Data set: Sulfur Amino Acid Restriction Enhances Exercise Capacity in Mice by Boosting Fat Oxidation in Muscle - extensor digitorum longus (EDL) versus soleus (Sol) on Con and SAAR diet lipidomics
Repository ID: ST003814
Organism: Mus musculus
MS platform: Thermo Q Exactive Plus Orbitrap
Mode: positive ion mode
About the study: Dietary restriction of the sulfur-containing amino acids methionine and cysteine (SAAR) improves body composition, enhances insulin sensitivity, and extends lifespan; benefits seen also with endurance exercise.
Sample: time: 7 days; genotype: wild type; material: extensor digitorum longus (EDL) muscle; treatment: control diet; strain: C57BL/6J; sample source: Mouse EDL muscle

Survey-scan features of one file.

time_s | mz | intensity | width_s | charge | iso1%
1095 | 846.728 | 2.3e5 | 17 | - | -
1095 | 806.686 | 2.0e5 | 7 | - | -
1096 | 792.708 | 1.9e6 | 14 | - | -
1096 | 776.715 | 1.5e6 | 184 | 1 | 32
1096 | 806.723 | 1.2e6 | 13 | 1 | 59
1096 | 780.756 | 9.0e5 | 169 | 1 | 46
1096 | 646.936 | 8.1e5 | 8 | 1 | 46
1096 | 944.828 | 8.0e5 | 29 | - | -
1096 | 774.661 | 7.9e5 | 18 | 1 | 54
1096 | 604.497 | 6.4e5 | 141 | 1 | 42
1096 | 974.875 | 4.2e5 | 15 | 1 | 54
1096 | 748.684 | 4.0e5 | 103 | - | -
1096 | 932.827 | 3.7e5 | 18 | - | -
1096 | 816.720 | 3.7e5 | 17 | 1 | 51
1096 | 765.680 | 3.4e5 | 7 | - | -
1096 | 757.702 | 2.6e5 | 46 | - | -
1096 | 798.766 | 2.6e5 | 66 | - | -
1096 | 556.508 | 2.4e5 | 6 | - | -
1096 | 764.762 | 2.2e5 | 31 | - | -
1096 | 489.225 | 2.0e5 | 45 | - | -
1096 | 436.233 | 2.0e5 | 36 | - | -
1098 | 818.722 | 8.9e5 | 10 | 1 | 73
1098 | 539.483 | 6.5e5 | 10 | 1 | 48
1098 | 939.762 | 5.1e5 | 15 | - | -
1098 | 946.809 | 3.5e5 | 25 | 1 | 57
1098 | 832.702 | 2.3e5 | 11 | - | -
1098 | 698.629 | 2.1e5 | 11 | - | -
1098 | 685.435 | 2.0e5 | 7 | - | -
1099 | 479.393 | 6.8e5 | 182 | - | -
1099 | 622.650 | 5.4e5 | 29 | 1 | 41
1099 | 605.624 | 4.0e5 | 22 | - | -
1099 | 791.734 | 4.0e5 | 134 | - | -
1099 | 647.980 | 3.7e5 | 8 | - | -
1099 | 542.493 | 3.2e5 | 8 | - | -
1099 | 876.766 | 2.1e5 | 22 | - | -
1100 | 918.813 | 1.6e6 | 20 | 1 | 67
1100 | 525.467 | 1.2e6 | 10 | 1 | 42
1100 | 627.464 | 1.1e6 | 18 | 1 | 46
1100 | 692.728 | 5.0e5 | 31 | 1 | 60
1100 | 760.720 | 4.8e5 | 215 | - | -
1100 | 945.831 | 4.4e5 | 32 | - | -
1100 | 814.446 | 4.3e5 | 11 | 1 | 37
1100 | 767.780 | 3.4e5 | 133 | - | -
1100 | 732.554 | 2.4e5 | 13 | - | -
1100 | 933.831 | 2.2e5 | 17 | - | -
1100 | 734.570 | 2.0e5 | 8 | - | -
1100 | 418.280 | 2.0e5 | 53 | - | -
1102 | 837.522 | 8.4e5 | 14 | 1 | 36
1102 | 891.570 | 7.9e5 | 11 | 1 | 52
1102 | 832.739 | 7.7e5 | 14 | 1 | 53
1102 | 556.530 | 4.9e5 | 8 | - | -
1102 | 828.700 | 4.6e5 | 8 | 1 | 66
1102 | 836.677 | 4.6e5 | 11 | 1 | 51
1102 | 767.617 | 3.6e5 | 13 | 1 | 44
1102 | 727.579 | 3.3e5 | 8 | 1 | 59
1102 | 437.273 | 3.2e5 | 151 | - | -
1102 | 936.766 | 3.1e5 | 32 | - | -
1102 | 812.489 | 2.7e5 | 11 | - | -
1102 | 817.611 | 2.0e5 | 6 | - | -
1103 | 844.739 | 1.1e6 | 15 | 1 | 61
1103 | 940.767 | 2.9e5 | 15 | - | -
1103 | 865.554 | 2.8e5 | 17 | - | -
1103 | 906.812 | 2.1e5 | 11 | - | -
1105 | 790.731 | 1.9e6 | 133 | - | -
1105 | 724.645 | 6.6e5 | 14 | 1 | 47
1105 | 970.844 | 5.8e5 | 38 | 1 | 83
1105 | 958.844 | 4.5e5 | 21 | 1 | 89
1105 | 467.262 | 2.4e5 | 161 | - | -
1105 | 801.681 | 2.2e5 | 15 | - | -
1106 | 436.269 | 1.2e6 | 155 | - | -
1106 | 300.232 | 4.1e5 | 8 | - | -
1106 | 798.692 | 4.0e5 | 123 | - | -
1107 | 812.676 | 1.8e6 | 14 | 1 | 61
1107 | 960.824 | 1.2e6 | 11 | 1 | 72
1107 | 988.789 | 5.1e5 | 10 | 1 | 61
1107 | 901.684 | 4.2e5 | 11 | 1 | 62
1107 | 314.248 | 2.6e5 | 8 | - | -
1107 | 974.774 | 2.5e5 | 7 | - | -
1109 | 750.661 | 1.8e6 | 13 | 1 | 51
1109 | 418.259 | 1.6e6 | 189 | - | -
1109 | 466.259 | 7.8e5 | 152 | - | -
1109 | 399.178 | 5.2e5 | 110 | - | -
1109 | 862.693 | 5.1e5 | 13 | 1 | 62
1109 | 793.632 | 4.5e5 | 8 | 1 | 51
1109 | 418.222 | 4.5e5 | 116 | - | -
1109 | 251.164 | 3.5e5 | 187 | - | -
1109 | 892.724 | 3.0e5 | 14 | 1 | 76
1109 | 832.884 | 3.0e5 | 18 | 1 | 68
1109 | 441.225 | 2.9e5 | 138 | - | -
1109 | 440.268 | 2.8e5 | 137 | - | -
1109 | 451.487 | 2.7e5 | 13 | - | -
1109 | 402.208 | 2.3e5 | 14 | - | -
1109 | 868.798 | 2.3e5 | 7 | - | -
1110 | 870.755 | 1.4e6 | 14 | 1 | 59
1110 | 858.755 | 8.1e5 | 14 | 1 | 65
1110 | 833.605 | 2.9e5 | 8 | - | -
1110 | 540.486 | 2.5e5 | 7 | - | -
1110 | 996.859 | 2.2e5 | 31 | 1 | 73
1112 | 972.859 | 4.4e5 | 67 | 1 | 69
1112 | 465.377 | 4.0e5 | 198 | - | -
